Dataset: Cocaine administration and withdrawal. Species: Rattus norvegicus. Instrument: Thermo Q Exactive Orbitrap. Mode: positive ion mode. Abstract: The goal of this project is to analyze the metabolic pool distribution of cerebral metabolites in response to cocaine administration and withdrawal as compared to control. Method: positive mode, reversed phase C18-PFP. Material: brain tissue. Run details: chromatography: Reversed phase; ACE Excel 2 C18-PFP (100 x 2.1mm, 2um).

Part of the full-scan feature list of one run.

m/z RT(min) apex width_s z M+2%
429.5 4.11 3.1e4 3 - -
925.8 4.11 3.1e4 3 - -
929.2 4.11 3.1e4 5 - -
832.4 4.11 2.9e4 1 1 -
646.1 4.11 2.9e4 3 - -
626.4 4.11 2.9e4 3 - -
873.6 4.11 2.8e4 5 - -
921.5 4.11 2.8e4 4 - -
644.3 4.12 8.9e4 2 - -
976.0 4.12 6.8e4 3 - -
909.6 4.12 4.2e4 3 1 -
995.6 4.12 2.5e4 8 - -
424.0 4.12 2.5e4 3 - -
902.8 4.12 2.4e4 4 - -
981.9 4.13 4.8e4 2 - -
426.4 4.13 4.7e4 3 - -
429.2 4.13 3.3e4 3 - -
427.5 4.13 2.4e4 2 - -
187.0 4.14 1.0e5 60 - -
665.4 4.14 8.9e4 2 - -
443.9 4.14 5.0e4 2 - -
346.2 4.14 4.7e4 3 - -
438.4 4.14 3.9e4 2 - -
347.2 4.14 3.3e4 3 - -
214.1 4.14 2.7e4 4 - -
450.2 4.15 8.5e4 4 - -
666.1 4.15 5.0e4 2 1 -
451.3 4.15 4.9e4 3 1 -
298.2 4.15 3.7e4 3 - -
316.1 4.15 3.5e4 4 - -
657.5 4.15 2.7e4 3 1 -
810.7 4.15 6.3e4 3 - -
315.1 4.15 3.9e4 4 - -
299.3 4.15 3.2e4 3 - -
268.6 4.15 2.5e4 3 - -
995.7 4.16 7.5e4 3 - -
204.9 4.16 7.1e4 18 - -
687.4 4.17 8.4e4 3 - -
466.1 4.17 7.9e4 2 1 -
811.0 4.17 7.7e4 4 - -
813.5 4.17 7.4e4 3 1 -
224.2 4.17 6.8e4 3 - -
688.1 4.17 6.4e4 3 - -
458.7 4.17 5.3e4 2 - -
919.9 4.17 4.8e4 3 - -
962.9 4.17 4.2e4 3 1 -
823.6 4.17 4.2e4 2 - -
453.1 4.17 4.1e4 3 - -
447.2 4.17 3.9e4 3 - -
678.9 4.17 3.8e4 3 - -
874.2 4.17 3.7e4 3 - -
949.4 4.17 3.6e4 3 - -
824.5 4.17 3.6e4 2 - -
690.2 4.17 3.5e4 3 - -
826.6 4.17 3.3e4 3 - -
892.7 4.17 3.2e4 3 - -
888.3 4.17 2.7e4 2 - -
851.8 4.17 2.7e4 3 1 -
687.7 4.18 8.2e4 3 - -
928.0 4.18 7.4e4 3 - -
946.6 4.18 4.8e4 4 1 -
947.1 4.18 4.4e4 2 - -
820.7 4.18 4.3e4 3 - -
941.4 4.18 4.2e4 3 1 -
459.6 4.18 3.5e4 4 - -
944.8 4.18 3.2e4 3 1 -
789.8 4.18 3.1e4 5 - -
846.0 4.18 3.0e4 5 - -
819.5 4.18 2.8e4 7 - -
940.9 4.18 6.5e4 4 1 -
954.5 4.18 4.7e4 3 - -
885.4 4.18 3.8e4 5 - -
991.7 4.18 2.4e4 8 - -
864.5 4.19 1.0e5 4 1 -
462.1 4.19 5.3e4 3 1 -
294.3 4.19 5.0e4 3 - -
828.5 4.19 4.5e4 3 1 -
287.2 4.19 3.8e4 4 - -
879.5 4.19 3.2e4 4 - -
884.5 4.19 2.9e4 3 - -
877.2 4.19 2.9e4 3 - -
997.2 4.19 2.8e4 4 1 -
701.1 4.19 2.6e4 4 - -
709.3 4.20 1.0e5 3 1 -
932.1 4.20 9.0e4 4 - -
940.4 4.20 8.5e4 3 - -
286.2 4.20 8.0e4 3 - -
480.9 4.20 6.9e4 3 1 -
950.2 4.20 5.4e4 3 1 -
473.4 4.20 5.2e4 2 - -
467.8 4.20 5.0e4 3 - -
474.4 4.20 4.1e4 2 1 -
886.7 4.20 3.7e4 3 - -
948.4 4.20 3.2e4 4 - -
863.3 4.20 3.1e4 2 - -
960.7 4.20 2.7e4 3 - -
990.0 4.20 2.7e4 3 - -
711.7 4.20 2.5e4 3 - -
956.3 4.20 2.5e4 3 - -
937.4 4.20 6.5e4 2 - -
480.6 4.20 4.6e4 3 1 -
953.5 4.20 4.4e4 3 - -
330.1 4.20 3.3e4 3 - -
94.3 4.20 3.2e4 20 - -
784.3 4.20 2.9e4 4 - -
961.6 4.20 2.8e4 4 - -
715.1 4.20 2.6e4 3 - -
288.2 4.20 2.4e4 5 - -
998.9 4.21 4.3e4 3 - -
712.8 4.21 3.2e4 4 1 -
461.5 4.21 3.0e4 4 - -
390.1 4.21 2.9e4 4 - -
476.6 4.22 6.0e4 2 - -
732.3 4.22 4.2e4 2 - -
495.4 4.23 6.6e4 2 - -
731.6 4.23 5.2e4 2 - -
488.1 4.23 5.0e4 2 - -
914.0 4.23 6.6e4 4 1 -
918.4 4.23 2.9e4 2 - -
502.9 4.24 5.3e4 4 1 -
510.1 4.25 7.5e4 3 1 -
502.6 4.25 5.8e4 3 1 -
753.5 4.25 5.7e4 2 - -
491.3 4.25 5.0e4 2 1 -
497.0 4.25 5.0e4 3 - -
503.6 4.25 3.5e4 3 - -
916.9 4.25 8.0e4 3 - -
987.3 4.26 9.7e4 4 1 -
992.5 4.26 8.7e4 5 1 -
853.5 4.26 6.2e4 3 - -
996.6 4.26 5.4e4 3 - -
898.9 4.26 4.6e4 3 - -
753.9 4.26 4.2e4 3 - -
272.1 4.26 2.5e4 12 - -
986.9 4.27 8.7e4 3 - -
517.5 4.27 8.7e4 2 1 15
973.8 4.27 8.5e4 3 - -
524.9 4.27 7.4e4 3 - -
775.7 4.27 7.4e4 2 - -
994.7 4.27 5.2e4 4 - -
506.2 4.27 5.1e4 2 - -
511.7 4.27 4.9e4 4 1 -
971.1 4.27 3.4e4 8 - -
991.5 4.27 3.3e4 3 - -
144.2 4.27 3.3e4 70 - -
240.1 4.27 2.7e4 3 - -
178.1 4.27 2.6e4 5 - -
277.2 4.27 2.6e4 6 - -
307.2 4.28 7.4e4 2 1 -
986.5 4.28 5.2e4 4 - -
323.9 4.28 4.2e4 4 - -
968.1 4.28 3.4e4 4 - -
994.0 4.28 3.1e4 7 - -
526.5 4.29 6.4e4 2 - -
287.1 4.29 2.8e4 9 - -
526.2 4.29 7.3e4 3 1 -
532.2 4.29 7.0e4 4 1 -
539.5 4.29 6.9e4 2 1 -
778.5 4.29 3.8e4 4 - -
537.3 4.29 2.8e4 4 - -
204.8 4.31 1.1e5 11 - -
535.5 4.31 4.5e4 3 - -
985.5 4.31 3.8e4 3 - -
857.7 4.31 3.6e4 3 - -
394.3 4.31 2.5e4 3 - -
546.8 4.31 8.1e4 2 - -
541.0 4.31 6.0e4 3 1 -
547.7 4.31 5.6e4 2 1 -
954.0 4.31 5.0e4 2 - -
728.4 4.31 4.3e4 3 - -
958.2 4.31 3.2e4 5 - -
380.4 4.31 2.8e4 2 - -
790.8 4.32 3.9e4 6 - -
944.6 4.32 3.1e4 4 - -
549.6 4.32 2.7e4 3 - -
555.8 4.33 6.5e4 3 1 -
206.8 4.33 6.3e4 22 - -
943.9 4.33 5.3e4 3 - -
117.3 4.33 3.8e4 19 - -
561.7 4.34 8.5e4 2 - -
550.2 4.34 6.6e4 2 1 -
568.7 4.34 6.5e4 2 1 -
861.1 4.34 4.5e4 3 - -
841.8 4.34 3.5e4 2 - -
233.1 4.34 3.3e4 10 - -
851.9 4.34 5.2e4 2 - -
206.1 4.34 4.8e4 7 - -
125.2 4.34 3.0e4 54 - -
329.1 4.34 2.4e4 4 - -
583.6 4.35 7.8e4 2 1 -
570.5 4.35 7.7e4 2 1 -
231.1 4.35 4.2e4 3 - -
577.0 4.35 3.0e4 4 - -
242.0 4.36 6.7e4 3 - -
564.6 4.36 4.0e4 3 1 -
938.5 4.36 3.7e4 4 - -
877.7 4.36 3.5e4 3 - -
452.4 4.36 3.3e4 4 - -
999.3 4.36 3.1e4 2 - -
860.3 4.36 2.7e4 3 - -
956.8 4.36 2.4e4 1 - -
983.1 4.36 5.7e4 3 1 -
997.1 4.36 5.1e4 3 1 -
865.9 4.36 4.7e4 4 - -
934.3 4.36 4.5e4 2 - -
995.1 4.36 4.4e4 3 - -
937.6 4.36 3.2e4 6 - -
947.5 4.36 2.6e4 3 1 -
940.9 4.36 2.4e4 5 1 -
969.8 4.36 2.4e4 5 - -
988.7 4.37 7.3e4 3 1 -
987.6 4.37 7.2e4 3 - -
931.0 4.37 5.8e4 3 - -
932.4 4.37 5.5e4 3 1 -
591.7 4.37 5.0e4 2 1 -
598.0 4.37 4.9e4 3 - -
597.2 4.37 4.9e4 4 - -
935.4 4.37 4.9e4 3 1 -
155.1 4.37 4.3e4 85 - -
590.7 4.37 4.3e4 3 - -
994.4 4.37 3.8e4 2 - -
579.4 4.37 3.6e4 3 - -
585.2 4.37 3.3e4 4 1 -
854.8 4.37 2.5e4 3 1 -
929.4 4.38 9.3e4 2 1 -
927.2 4.38 6.4e4 2 1 -
981.4 4.38 4.3e4 3 - -
593.8 4.38 4.1e4 3 1 -
985.8 4.38 3.6e4 8 - -
926.4 4.38 3.2e4 2 - -
963.2 4.38 2.6e4 6 1 -
599.8 4.39 5.8e4 2 - -
605.5 4.39 4.8e4 3 - -
464.1 4.39 3.7e4 3 1 -
454.3 4.39 3.1e4 5 - -
459.9 4.39 2.6e4 3 - -
463.2 4.39 5.1e4 2 - -
606.5 4.39 3.5e4 3 - -
883.0 4.39 2.7e4 3 - -
620.3 4.40 4.2e4 2 - -
626.6 4.40 3.6e4 2 - -
614.9 4.40 3.2e4 2 1 -
86.5 4.40 3.2e4 9 - -
89.3 4.40 2.6e4 12 - -
625.9 4.41 1.0e5 2 - -
991.7 4.41 4.6e4 6 - -
614.3 4.41 3.7e4 2 - -
621.2 4.41 3.0e4 2 1 -
475.0 4.41 2.7e4 3 - -
640.6 4.42 1.1e5 2 - -
978.9 4.42 5.4e4 3 - -
989.5 4.42 4.6e4 2 1 -
635.1 4.42 3.3e4 2 - -
635.6 4.42 2.6e4 4 - -
485.0 4.42 8.5e4 2 - -
945.3 4.42 7.8e4 4 - -
970.9 4.42 6.8e4 3 - -
486.2 4.42 4.8e4 4 - -
777.8 4.42 4.3e4 2 - -
967.6 4.42 4.3e4 3 1 -
642.2 4.42 4.0e4 3 - -
990.1 4.42 3.9e4 3 - -
472.3 4.42 3.5e4 3 - -
623.5 4.42 2.9e4 2 - -
497.2 4.43 5.4e4 3 - -
992.9 4.43 4.2e4 4 - -
496.0 4.44 6.2e4 2 - -
290.2 4.44 4.3e4 2 - -
657.2 4.44 3.8e4 2 - -
643.9 4.44 3.3e4 2 - -
649.5 4.44 2.8e4 2 - -
487.4 4.44 2.6e4 2 - -
289.1 4.44 2.6e4 4 - -
965.6 4.44 2.5e4 3 - -
291.3 4.44 2.4e4 3 - -
655.3 4.45 6.3e4 2 - -
951.4 4.45 3.8e4 3 - -
769.5 4.45 3.4e4 2 - -
498.5 4.45 3.3e4 3 - -
883.0 4.45 2.8e4 3 - -
658.6 4.45 2.6e4 3 - -
865.9 4.45 8.9e4 2 - -
507.0 4.45 6.1e4 2 - -
770.4 4.45 5.7e4 2 - -
669.9 4.45 5.6e4 3 1 -
508.1 4.45 5.0e4 2 - -
775.9 4.45 4.9e4 3 - -
944.5 4.45 4.8e4 2 - -
946.6 4.45 4.7e4 2 1 -
494.2 4.45 3.9e4 3 - -
791.3 4.45 3.8e4 3 - -
938.6 4.45 3.6e4 3 - -
859.0 4.45 3.4e4 2 1 -
789.5 4.45 3.4e4 3 1 -
852.3 4.45 3.3e4 6 1 -
784.6 4.45 3.2e4 3 - -
509.2 4.45 3.0e4 2 - -
813.6 4.45 3.0e4 5 - -
665.0 4.45 2.9e4 3 - -
788.5 4.45 2.8e4 4 - -
943.7 4.45 2.8e4 3 - -
958.6 4.45 2.8e4 3 1 -
850.2 4.45 2.8e4 5 - -
821.4 4.45 2.7e4 3 - -
834.3 4.45 2.5e4 3 - -
892.9 4.45 2.5e4 2 - -
797.9 4.46 1.0e5 3 1 -
808.9 4.46 6.7e4 3 1 -
878.3 4.46 5.5e4 3 - -
874.4 4.46 4.3e4 2 1 -
721.4 4.46 4.2e4 2 1 -
805.6 4.46 4.1e4 3 - -
916.6 4.46 3.7e4 3 - -
851.1 4.46 3.5e4 3 - -
969.5 4.46 3.3e4 2 - -
966.7 4.46 3.1e4 4 - -
952.7 4.46 3.1e4 3 - -
702.3 4.46 3.0e4 3 - -
723.3 4.46 2.7e4 3 1 -
858.1 4.46 2.6e4 9 - -
720.4 4.46 2.6e4 2 - -
995.8 4.46 2.5e4 2 - -
918.4 4.46 2.4e4 3 - -
886.1 4.46 2.4e4 4 - -
247.2 4.47 9.0e4 3 - -
465.2 4.47 8.5e4 2 - -
803.9 4.47 7.6e4 3 - -
684.7 4.47 6.2e4 2 - -
809.2 4.47 5.9e4 3 1 -
818.5 4.47 5.8e4 3 1 -
865.5 4.47 5.3e4 2 - -
465.6 4.47 5.1e4 2 - -
878.7 4.47 4.3e4 4 1 -
470.9 4.47 4.2e4 3 - -
872.9 4.47 3.9e4 4 1 -
868.7 4.47 3.8e4 2 - -
802.9 4.47 3.8e4 3 - -
872.0 4.47 3.6e4 3 - -
824.4 4.47 3.5e4 4 - -
888.5 4.47 3.3e4 3 - -
501.0 4.47 3.2e4 4 - -
812.6 4.47 3.2e4 3 - -
884.0 4.47 2.9e4 4 1 -
795.1 4.47 2.8e4 5 - -
466.6 4.47 2.8e4 2 - -
881.5 4.47 2.7e4 3 - -
707.9 4.47 2.7e4 3 - -
504.7 4.47 2.5e4 3 - -
803.5 4.47 9.6e4 2 1 -
518.0 4.47 8.9e4 2 - -
283.9 4.47 6.3e4 2 - -
810.9 4.47 5.9e4 3 1 -
519.2 4.47 5.0e4 2 - -
818.8 4.47 4.3e4 4 - -
815.4 4.47 4.0e4 2 - -
873.3 4.47 4.0e4 3 - -
258.9 4.47 3.1e4 2 - -
841.2 4.47 3.0e4 3 1 -
513.3 4.47 2.5e4 3 - -
679.9 4.47 2.5e4 2 - -
699.4 4.48 6.3e4 2 - -
816.8 4.48 6.2e4 4 - -
255.3 4.48 5.5e4 8 - -
889.6 4.48 4.7e4 2 - -
449.0 4.48 4.1e4 2 - -
531.6 4.48 4.1e4 2 1 -
833.8 4.48 3.4e4 4 - -
450.7 4.48 3.2e4 2 - -
886.8 4.48 3.1e4 6 1 -
895.8 4.48 3.1e4 2 1 -
261.1 4.48 3.0e4 3 - -
830.3 4.48 2.9e4 3 1 -
926.3 4.48 2.7e4 3 - -
267.2 4.48 2.6e4 5 - -
319.2 4.48 2.4e4 2 - -
210.2 4.49 1.0e5 3 - -
529.0 4.49 9.6e4 2 1 26
208.2 4.49 9.3e4 3 - -
200.3 4.49 9.1e4 3 - -
433.5 4.49 5.9e4 2 - -
231.1 4.49 5.6e4 3 - -
268.1 4.49 4.4e4 6 - -
269.0 4.49 3.8e4 5 - -
258.1 4.49 3.7e4 5 - -
520.7 4.49 3.1e4 3 - -
525.5 4.49 2.8e4 2 - -
253.2 4.49 2.7e4 4 - -
340.1 4.49 2.6e4 2 - -
701.1 4.49 2.6e4 3 - -
384.2 4.49 2.5e4 5 - -
540.1 4.49 7.7e4 2 1 -
536.1 4.49 4.0e4 3 - -
389.4 4.49 3.4e4 5 - -
714.3 4.49 3.2e4 3 - -
232.1 4.49 3.0e4 8 - -
537.2 4.49 2.9e4 3 - -
754.3 4.49 2.5e4 3 - -
322.3 4.50 7.6e4 3 1 17
175.0 4.50 5.0e4 49 - -
533.6 4.50 4.0e4 3 - -
